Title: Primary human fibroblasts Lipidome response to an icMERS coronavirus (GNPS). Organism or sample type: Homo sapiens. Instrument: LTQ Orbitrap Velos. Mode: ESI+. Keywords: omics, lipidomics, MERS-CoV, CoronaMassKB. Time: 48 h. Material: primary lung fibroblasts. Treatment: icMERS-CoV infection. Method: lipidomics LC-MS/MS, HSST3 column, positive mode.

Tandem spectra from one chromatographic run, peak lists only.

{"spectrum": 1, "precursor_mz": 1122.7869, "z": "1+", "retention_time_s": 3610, "mz": [309.361, 310.287, 339.387, 474.468, 495.529, 498.395, 500.425, 506.391, 518.330, 738.861, 850.687, 866.615, 978.002, 1048.943, 1067.342, 1078.637, 1087.042, 1105.081], "intensity": [43, 15, 60, 15, 14, 18, 18, 26, 19, 17, 46, 21, 23, 15, 15, 17, 35, 100]}

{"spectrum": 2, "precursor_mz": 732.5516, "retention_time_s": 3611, "mz": [184.045, 392.342, 393.337, 591.649, 713.798, 714.771], "intensity": [100, 5, 7, 61, 8, 11]}

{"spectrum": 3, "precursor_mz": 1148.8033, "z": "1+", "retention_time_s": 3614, "mz": [295.233, 496.452, 515.627, 522.534, 530.384, 639.829, 661.917, 690.977, 758.824, 762.791, 881.879, 984.964, 986.968, 987.982, 1089.532, 1091.083, 1119.037, 1131.151], "intensity": [21, 17, 14, 19, 18, 13, 14, 16, 17, 13, 16, 19, 54, 18, 26, 12, 15, 100]}

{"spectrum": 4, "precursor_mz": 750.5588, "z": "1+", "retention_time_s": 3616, "mz": [184.037, 185.107, 359.358, 361.362, 364.288, 387.347, 390.315, 392.303, 607.507, 609.644, 625.750, 626.650, 649.714, 663.429, 692.776, 707.607, 731.825, 732.791], "intensity": [28, 9, 11, 20, 100, 36, 90, 57, 11, 39, 8, 10, 9, 25, 7, 19, 8, 65]}

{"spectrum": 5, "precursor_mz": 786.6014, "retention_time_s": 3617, "mz": [184.036, 309.304, 645.697, 726.650, 727.643, 768.818], "intensity": [100, 4, 13, 11, 7, 5]}

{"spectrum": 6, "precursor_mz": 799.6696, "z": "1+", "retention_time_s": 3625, "mz": [184.052, 658.702, 740.725, 781.759], "intensity": [100, 32, 6, 27]}

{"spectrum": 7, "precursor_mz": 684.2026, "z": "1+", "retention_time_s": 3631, "mz": [149.045, 167.055, 221.084, 223.063, 225.043, 239.095, 281.051, 285.010, 299.062, 341.018, 355.070, 359.028, 400.985, 418.995, 429.089, 475.003], "intensity": [32, 9, 33, 6, 33, 22, 11, 24, 19, 52, 53, 100, 11, 8, 30, 6]}

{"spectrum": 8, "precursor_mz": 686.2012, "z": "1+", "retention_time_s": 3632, "mz": [149.045, 167.055, 221.084, 225.043, 239.095, 285.009, 287.006, 299.061, 341.017, 342.018, 343.016, 355.070, 356.070, 357.067, 359.028, 360.029, 361.025, 431.087], "intensity": [61, 20, 48, 48, 34, 30, 19, 23, 47, 25, 45, 41, 24, 47, 90, 53, 100, 26]}

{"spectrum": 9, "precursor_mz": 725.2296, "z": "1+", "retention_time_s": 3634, "mz": [361.339, 362.419, 364.281, 365.301, 600.682, 601.764, 608.726, 627.667, 664.716, 665.609, 666.597, 668.769, 669.639, 681.588, 682.636, 689.823, 706.750, 707.685], "intensity": [27, 7, 100, 18, 8, 11, 6, 8, 7, 10, 14, 4, 10, 14, 6, 4, 25, 28]}

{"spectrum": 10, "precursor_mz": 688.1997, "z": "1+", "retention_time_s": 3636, "mz": [149.045, 151.041, 167.055, 221.084, 223.080, 225.043, 227.039, 239.095, 285.009, 287.006, 301.059, 343.015, 357.067, 359.029, 360.028, 361.025, 362.026, 363.023], "intensity": [73, 27, 24, 34, 27, 37, 32, 20, 23, 35, 21, 47, 30, 36, 33, 100, 46, 41]}

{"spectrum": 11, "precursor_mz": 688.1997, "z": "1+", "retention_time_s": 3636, "mz": [341.056, 342.058, 343.061, 344.065, 345.046, 355.124, 356.109, 357.104, 358.099, 359.084, 429.179, 430.216, 431.174, 432.136, 433.102], "intensity": [5, 6, 14, 7, 5, 7, 9, 17, 10, 8, 19, 39, 100, 76, 68]}

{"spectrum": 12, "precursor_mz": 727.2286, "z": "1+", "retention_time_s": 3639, "mz": [364.346, 365.324, 390.460, 414.467, 415.402, 595.812, 596.870, 602.785, 603.809, 609.820, 667.703, 668.679, 669.679, 670.831, 683.626, 684.626, 708.789, 709.809], "intensity": [11, 10, 7, 7, 5, 5, 17, 6, 6, 25, 11, 11, 10, 7, 100, 31, 8, 41]}

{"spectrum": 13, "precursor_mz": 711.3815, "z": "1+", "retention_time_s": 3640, "mz": [319.323, 337.340, 339.990, 580.732, 612.630, 665.601, 692.883, 694.249], "intensity": [23, 100, 27, 9, 5, 6, 12, 80]}

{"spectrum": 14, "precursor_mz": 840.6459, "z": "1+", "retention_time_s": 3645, "mz": [184.007, 184.865, 468.572, 469.570, 655.650, 781.733, 822.905], "intensity": [100, 5, 6, 16, 53, 13, 5]}

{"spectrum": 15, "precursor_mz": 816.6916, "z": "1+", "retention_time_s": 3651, "mz": [184.073, 185.077, 186.077], "intensity": [100, 27, 16]}

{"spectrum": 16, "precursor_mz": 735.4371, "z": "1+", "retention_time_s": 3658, "mz": [184.021, 185.018, 186.028, 322.029, 323.054, 361.413, 362.412, 379.419, 380.418, 612.687, 663.584, 676.978, 718.022, 719.290], "intensity": [83, 17, 4, 23, 7, 12, 34, 33, 100, 13, 6, 4, 14, 88]}

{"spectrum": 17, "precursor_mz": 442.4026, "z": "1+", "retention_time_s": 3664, "mz": [118.042, 338.378, 356.389, 398.355, 442.409], "intensity": [3, 3, 1, 1, 100]}

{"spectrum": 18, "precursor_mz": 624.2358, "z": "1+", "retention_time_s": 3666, "mz": [149.045, 167.055, 207.032, 221.084, 225.043, 227.022, 239.095, 281.051, 295.103, 299.061, 313.114, 355.069, 359.028, 369.121], "intensity": [50, 17, 6, 100, 91, 4, 69, 23, 47, 42, 8, 10, 4, 16]}

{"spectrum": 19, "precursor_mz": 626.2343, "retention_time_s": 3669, "mz": [149.045, 151.041, 167.055, 221.084, 222.085, 223.080, 225.043, 226.043, 227.039, 239.095, 240.095, 241.091, 281.051, 283.048, 295.103, 297.100, 299.062, 301.059], "intensity": [73, 16, 24, 98, 27, 39, 100, 29, 42, 67, 21, 28, 18, 15, 22, 18, 36, 28]}

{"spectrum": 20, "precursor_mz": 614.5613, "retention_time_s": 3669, "mz": [248.237, 250.252, 262.253, 264.268, 265.272, 266.285, 280.264, 325.365, 357.067, 358.067, 359.064, 378.372, 413.418, 441.450, 567.592, 595.622, 596.569, 596.646], "intensity": [13, 39, 37, 100, 59, 15, 8, 6, 11, 7, 9, 9, 7, 7, 8, 16, 18, 7]}

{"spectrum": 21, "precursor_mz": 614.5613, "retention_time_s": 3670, "mz": [250.295, 264.311, 265.306, 266.302, 340.378, 355.316, 357.171, 358.128, 359.140, 415.255, 539.745, 553.679, 567.721, 579.678, 584.749, 595.749, 596.710, 597.626], "intensity": [10, 39, 30, 13, 5, 5, 7, 7, 8, 5, 5, 5, 7, 24, 5, 52, 100, 31]}

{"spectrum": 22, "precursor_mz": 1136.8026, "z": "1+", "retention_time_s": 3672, "mz": [408.284, 508.524, 530.428, 603.757, 642.640, 652.007, 668.898, 720.763, 767.731, 812.965, 915.416, 951.115, 1094.426, 1101.467, 1103.103, 1105.040, 1119.198, 1120.022], "intensity": [18, 14, 26, 16, 19, 15, 15, 14, 16, 14, 18, 16, 21, 25, 48, 38, 100, 26]}

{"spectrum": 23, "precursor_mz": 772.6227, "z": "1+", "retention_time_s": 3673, "mz": [184.066, 504.518, 631.738, 712.802, 713.726, 754.821], "intensity": [100, 10, 55, 7, 5, 13]}

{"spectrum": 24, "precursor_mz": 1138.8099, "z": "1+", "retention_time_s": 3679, "mz": [498.686, 516.613, 534.329, 554.545, 563.736, 616.622, 818.396, 936.777, 994.815, 1008.969, 1019.558, 1063.241, 1094.060, 1095.133, 1106.900, 1121.227, 1121.998, 1127.062], "intensity": [16, 24, 29, 21, 13, 14, 21, 16, 19, 14, 14, 17, 24, 24, 15, 100, 13, 29]}

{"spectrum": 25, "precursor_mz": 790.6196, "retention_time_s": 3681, "mz": [184.022, 185.022, 186.035, 605.625, 771.788, 772.861], "intensity": [100, 29, 12, 51, 5, 8]}

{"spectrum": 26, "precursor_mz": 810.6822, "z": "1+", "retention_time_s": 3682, "mz": [146.982, 184.073, 605.547, 626.581, 627.590, 751.586], "intensity": [19, 100, 5, 5, 32, 15]}

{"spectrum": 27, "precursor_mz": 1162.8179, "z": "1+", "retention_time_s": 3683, "mz": [116.976, 132.952, 160.985, 201.178, 222.771, 276.273, 347.159, 408.785, 468.115, 994.455, 998.750, 999.744, 1000.743, 1159.479], "intensity": [13, 11, 11, 11, 11, 11, 14, 12, 14, 12, 18, 30, 100, 20]}

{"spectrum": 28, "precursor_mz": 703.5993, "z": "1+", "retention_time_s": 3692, "mz": [184.058, 339.369, 340.389, 364.320, 365.321, 390.381, 391.446, 643.684, 645.742, 647.584, 667.807, 671.865, 684.840, 685.761, 686.714], "intensity": [100, 13, 19, 58, 59, 6, 10, 6, 6, 23, 12, 5, 23, 100, 15]}

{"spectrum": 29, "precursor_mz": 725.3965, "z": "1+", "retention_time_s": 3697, "mz": [333.368, 340.016, 351.370, 594.710, 608.869, 706.914, 708.297], "intensity": [26, 23, 100, 5, 4, 5, 46]}

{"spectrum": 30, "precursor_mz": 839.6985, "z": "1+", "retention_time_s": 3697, "mz": [184.052, 184.855, 654.687, 699.796, 700.829, 779.770, 780.739, 792.763, 821.855], "intensity": [100, 4, 8, 5, 4, 4, 9, 5, 38]}

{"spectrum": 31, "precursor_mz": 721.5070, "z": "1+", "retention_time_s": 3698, "mz": [184.036, 184.948, 579.663, 580.638, 661.599, 685.864, 702.882, 703.754, 704.706], "intensity": [100, 9, 9, 20, 5, 6, 18, 14, 5]}

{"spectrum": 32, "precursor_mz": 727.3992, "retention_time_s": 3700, "mz": [340.106, 341.098, 342.071, 596.910, 609.868, 667.716, 669.688, 670.673, 708.117, 708.944, 709.675, 710.568], "intensity": [21, 12, 22, 5, 9, 5, 7, 4, 12, 17, 65, 100]}

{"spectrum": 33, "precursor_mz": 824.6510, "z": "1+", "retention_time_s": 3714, "mz": [184.022, 184.890, 641.698, 683.720, 764.790, 765.682, 806.873], "intensity": [100, 5, 5, 42, 6, 35, 5]}

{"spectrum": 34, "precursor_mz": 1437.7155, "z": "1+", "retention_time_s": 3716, "mz": [531.926, 571.536, 661.668, 677.711, 755.792, 816.804, 890.082, 924.020, 1036.279, 1148.204, 1245.228, 1304.373, 1330.266, 1331.527, 1349.344, 1401.731, 1417.485, 1419.899], "intensity": [25, 35, 30, 28, 41, 30, 38, 40, 26, 22, 48, 24, 33, 27, 24, 40, 28, 100]}

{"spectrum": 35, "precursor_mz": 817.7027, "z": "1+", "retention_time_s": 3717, "mz": [184.049, 185.010, 186.026, 799.929], "intensity": [100, 26, 10, 19]}

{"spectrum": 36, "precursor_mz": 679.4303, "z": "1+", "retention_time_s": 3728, "mz": [106.896, 178.195, 184.072, 185.077, 259.132, 315.933, 333.175, 356.385, 455.178, 468.419, 511.241, 549.308, 567.356, 605.376, 619.656, 631.705, 660.659, 661.672], "intensity": [5, 5, 23, 7, 5, 5, 5, 7, 13, 5, 100, 11, 10, 15, 10, 5, 6, 10]}

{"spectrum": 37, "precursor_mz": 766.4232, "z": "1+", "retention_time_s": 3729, "mz": [184.073, 185.076, 186.078, 236.237, 252.268, 264.268, 282.279], "intensity": [49, 4, 4, 9, 13, 100, 11]}

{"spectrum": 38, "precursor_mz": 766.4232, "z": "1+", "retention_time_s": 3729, "mz": [184.069, 264.287, 378.426, 406.437, 586.683, 588.824, 604.724, 625.605, 641.748, 642.674, 668.694, 707.656, 723.649, 747.874, 748.799, 749.627], "intensity": [12, 48, 5, 6, 100, 18, 28, 61, 5, 8, 5, 10, 17, 8, 19, 16]}

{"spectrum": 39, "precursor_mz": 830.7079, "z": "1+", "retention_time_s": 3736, "mz": [184.039, 668.777, 771.187, 771.831, 787.619, 812.838], "intensity": [9, 100, 5, 7, 13, 16]}

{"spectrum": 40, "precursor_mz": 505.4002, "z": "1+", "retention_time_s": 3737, "mz": [137.095, 151.148, 165.184, 253.177, 281.114, 295.270, 323.296, 337.315, 351.404, 379.399, 393.418, 403.482, 447.428, 459.521, 487.508, 488.492, 497.092], "intensity": [6, 11, 5, 4, 5, 4, 5, 5, 6, 8, 4, 4, 5, 4, 100, 23, 4]}

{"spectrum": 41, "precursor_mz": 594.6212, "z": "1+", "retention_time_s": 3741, "mz": [268.300, 282.279, 296.331, 309.326, 310.310, 311.314, 324.362, 327.337, 328.337, 338.341, 352.393, 366.373, 576.606, 577.610, 594.617], "intensity": [3, 4, 6, 4, 34, 33, 6, 3, 2, 6, 3, 3, 11, 2, 100]}

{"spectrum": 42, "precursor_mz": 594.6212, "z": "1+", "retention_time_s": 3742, "mz": [309.385, 310.367, 311.357, 328.381, 575.741, 576.735, 577.698], "intensity": [100, 77, 12, 19, 8, 34, 4]}

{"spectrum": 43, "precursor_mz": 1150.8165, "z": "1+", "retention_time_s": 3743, "mz": [395.884, 462.310, 476.449, 521.487, 540.272, 541.557, 544.501, 548.275, 588.620, 884.855, 945.083, 950.246, 1018.941, 1038.893, 1061.500, 1063.168, 1133.044, 1134.385], "intensity": [24, 34, 28, 22, 39, 19, 20, 31, 21, 26, 22, 19, 17, 22, 18, 19, 100, 18]}

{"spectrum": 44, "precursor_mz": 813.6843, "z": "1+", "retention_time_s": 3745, "mz": [184.045, 184.982, 629.661, 796.791], "intensity": [100, 16, 4, 32]}

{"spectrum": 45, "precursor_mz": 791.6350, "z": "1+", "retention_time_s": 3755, "mz": [184.083, 185.090, 186.073, 605.757, 606.702, 667.797, 773.938], "intensity": [69, 18, 5, 11, 100, 7, 6]}

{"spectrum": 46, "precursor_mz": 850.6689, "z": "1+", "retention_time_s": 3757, "mz": [184.045, 551.553, 667.791, 709.736, 763.702, 790.777, 791.770, 832.958], "intensity": [81, 4, 7, 65, 7, 38, 100, 5]}

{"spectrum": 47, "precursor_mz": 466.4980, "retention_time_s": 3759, "mz": [298.334, 408.478, 448.496, 449.380], "intensity": [100, 16, 34, 11]}

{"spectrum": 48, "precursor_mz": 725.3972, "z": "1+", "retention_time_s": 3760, "mz": [333.354, 339.997, 351.347, 364.305, 669.600, 706.881, 708.259], "intensity": [23, 23, 100, 10, 4, 9, 63]}

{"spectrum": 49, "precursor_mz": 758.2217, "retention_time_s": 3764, "mz": [149.045, 167.055, 184.073, 221.084, 225.043, 239.095, 281.051, 285.009, 295.103, 299.062, 341.018, 344.977, 355.070, 359.029, 415.037, 429.089, 475.003, 503.107], "intensity": [29, 9, 100, 22, 16, 14, 37, 4, 4, 66, 20, 6, 34, 39, 42, 26, 4, 12]}

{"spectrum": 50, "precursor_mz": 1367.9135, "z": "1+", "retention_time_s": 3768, "mz": [680.646, 747.966, 764.796, 837.830, 880.051, 890.183, 954.033, 960.187, 964.070, 992.466, 1066.110, 1162.187, 1196.394, 1205.167, 1308.374, 1349.487, 1350.318, 1359.153], "intensity": [34, 32, 39, 44, 100, 37, 32, 44, 42, 58, 50, 38, 33, 35, 56, 88, 61, 35]}

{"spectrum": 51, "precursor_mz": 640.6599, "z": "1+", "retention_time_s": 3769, "mz": [296.331, 299.318, 352.393, 408.456, 440.446, 454.462, 464.519, 468.477, 482.493, 496.508, 510.524, 524.539, 538.555, 552.571, 566.587, 580.602, 622.655, 640.662], "intensity": [39, 9, 16, 9, 22, 20, 8, 15, 12, 15, 21, 25, 27, 24, 19, 10, 27, 100]}

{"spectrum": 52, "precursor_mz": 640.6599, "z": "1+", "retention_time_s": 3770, "mz": [468.575, 496.592, 524.663, 538.674, 552.702, 566.695, 604.750, 622.774], "intensity": [5, 5, 11, 11, 12, 8, 4, 100]}

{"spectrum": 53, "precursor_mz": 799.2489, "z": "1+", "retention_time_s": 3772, "mz": [183.979, 184.840, 615.828, 617.818, 627.730, 631.719, 659.145, 659.783, 738.816, 740.733, 741.627, 742.784, 757.655, 763.962, 781.927, 782.872], "intensity": [100, 8, 10, 7, 4, 4, 10, 84, 4, 30, 52, 6, 17, 5, 33, 20]}

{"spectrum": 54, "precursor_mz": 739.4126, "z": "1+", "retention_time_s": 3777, "mz": [340.028, 347.379, 365.382, 370.389, 608.803, 720.979, 722.274], "intensity": [20, 28, 100, 34, 19, 7, 66]}

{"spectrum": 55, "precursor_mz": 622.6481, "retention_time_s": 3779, "mz": [604.739, 605.863], "intensity": [100, 4]}

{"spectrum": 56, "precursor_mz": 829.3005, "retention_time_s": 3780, "mz": [94.052, 126.837, 184.073, 185.077, 223.972, 229.025, 261.129, 318.152, 484.012, 636.881, 643.639, 818.140], "intensity": [6, 5, 100, 9, 20, 5, 6, 6, 6, 5, 5, 6]}

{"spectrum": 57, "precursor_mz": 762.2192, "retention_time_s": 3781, "mz": [184.082, 281.084, 282.053, 283.068, 284.068, 285.121, 343.046, 357.172, 429.151, 430.158, 431.165, 432.159, 433.146, 504.231, 505.211, 506.211, 507.168, 745.297], "intensity": [94, 59, 53, 88, 31, 23, 22, 16, 12, 20, 58, 34, 35, 23, 94, 60, 100, 10]}

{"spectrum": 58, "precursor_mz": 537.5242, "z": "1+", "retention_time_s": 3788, "mz": [263.327, 268.297, 281.227, 282.183, 297.284, 299.355, 504.170, 518.702, 520.034], "intensity": [6, 4, 38, 15, 7, 5, 29, 15, 100]}

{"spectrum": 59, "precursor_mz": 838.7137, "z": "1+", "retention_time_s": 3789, "mz": [146.981, 184.073, 633.578, 655.546, 655.629, 779.623], "intensity": [16, 100, 5, 6, 9, 4]}

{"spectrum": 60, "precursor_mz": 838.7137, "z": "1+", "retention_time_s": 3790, "mz": [183.991, 653.662, 655.715, 697.812, 761.633, 778.683, 779.725, 791.709, 820.822], "intensity": [12, 19, 12, 8, 5, 5, 100, 12, 14]}

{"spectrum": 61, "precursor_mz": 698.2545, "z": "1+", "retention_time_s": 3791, "mz": [149.045, 167.055, 207.032, 221.084, 225.043, 227.022, 239.095, 281.051, 295.103, 299.062, 311.294, 312.298, 313.113, 355.070, 369.122], "intensity": [67, 22, 6, 100, 97, 4, 68, 33, 38, 58, 12, 9, 8, 12, 15]}

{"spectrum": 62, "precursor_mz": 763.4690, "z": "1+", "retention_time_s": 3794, "mz": [146.982, 184.073, 185.077, 186.078, 640.599], "intensity": [5, 100, 23, 11, 17]}

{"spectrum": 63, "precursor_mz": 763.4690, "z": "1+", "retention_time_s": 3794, "mz": [184.056, 185.083, 186.118, 322.013, 323.074, 378.404, 390.476, 407.487, 408.494, 507.281, 509.244, 579.806, 623.670, 640.754, 745.918, 747.285], "intensity": [91, 19, 6, 26, 5, 4, 41, 35, 100, 7, 5, 9, 14, 37, 14, 69]}

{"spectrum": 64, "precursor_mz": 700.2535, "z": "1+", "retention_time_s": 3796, "mz": [149.045, 167.055, 221.084, 222.084, 223.080, 225.042, 226.043, 227.039, 239.094, 240.095, 241.091, 281.051, 295.102, 296.103, 297.100, 299.061, 300.062, 301.058], "intensity": [75, 24, 100, 25, 33, 90, 22, 28, 65, 19, 22, 25, 32, 16, 21, 45, 16, 25]}

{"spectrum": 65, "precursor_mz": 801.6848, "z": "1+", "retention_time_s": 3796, "mz": [184.055, 184.983, 784.792], "intensity": [100, 13, 37]}

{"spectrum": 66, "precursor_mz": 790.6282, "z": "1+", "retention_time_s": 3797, "mz": [184.059, 185.076, 283.301, 605.656, 772.915], "intensity": [100, 10, 9, 27, 5]}

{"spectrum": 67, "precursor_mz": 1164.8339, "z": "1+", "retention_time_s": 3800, "mz": [438.532, 525.889, 538.558, 553.455, 558.446, 562.562, 604.708, 612.684, 660.683, 898.683, 902.957, 1105.014, 1119.494, 1121.196, 1133.194, 1137.573, 1147.047, 1147.989], "intensity": [13, 17, 19, 15, 14, 20, 12, 13, 22, 17, 13, 17, 17, 13, 12, 13, 100, 13]}

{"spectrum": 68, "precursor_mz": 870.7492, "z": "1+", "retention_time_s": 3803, "mz": [184.073, 185.077, 186.077, 264.268], "intensity": [100, 17, 6, 23]}

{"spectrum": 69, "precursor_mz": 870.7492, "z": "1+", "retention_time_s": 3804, "mz": [632.729, 650.765, 685.777, 790.519, 794.839, 807.711, 811.780, 812.820, 853.021], "intensity": [18, 11, 6, 6, 100, 5, 9, 62, 7]}

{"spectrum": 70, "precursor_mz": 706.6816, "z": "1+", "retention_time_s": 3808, "mz": [184.028, 184.915, 454.409, 520.735, 521.624, 565.734, 579.512, 580.484, 619.070, 630.746, 646.933, 648.682, 671.173, 671.817, 674.801, 687.854, 688.855, 689.845], "intensity": [100, 6, 5, 6, 10, 51, 46, 53, 5, 64, 7, 88, 6, 8, 5, 22, 62, 30]}

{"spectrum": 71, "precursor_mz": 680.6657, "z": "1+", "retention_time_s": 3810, "mz": [383.389, 407.471, 409.485, 575.768, 593.662, 603.853, 604.772, 622.668, 623.664, 624.561, 644.821, 645.777, 661.748, 662.731, 663.691], "intensity": [11, 4, 4, 5, 12, 6, 14, 38, 6, 17, 9, 10, 9, 100, 35]}

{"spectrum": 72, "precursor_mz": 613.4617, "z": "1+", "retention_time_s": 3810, "mz": [264.268, 265.272, 389.211, 445.273, 482.530, 496.546, 500.328, 501.335, 539.387, 550.591, 557.398, 613.461], "intensity": [100, 46, 6, 50, 5, 9, 15, 62, 9, 5, 52, 17]}

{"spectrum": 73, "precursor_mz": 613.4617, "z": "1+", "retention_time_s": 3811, "mz": [264.293, 265.259, 366.433, 445.396, 496.673, 501.438, 550.697, 556.631, 557.468, 558.184, 594.746, 595.742], "intensity": [77, 19, 4, 4, 7, 32, 9, 4, 100, 5, 6, 4]}

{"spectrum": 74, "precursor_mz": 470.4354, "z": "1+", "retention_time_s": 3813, "mz": [469.656, 470.556], "intensity": [14, 100]}
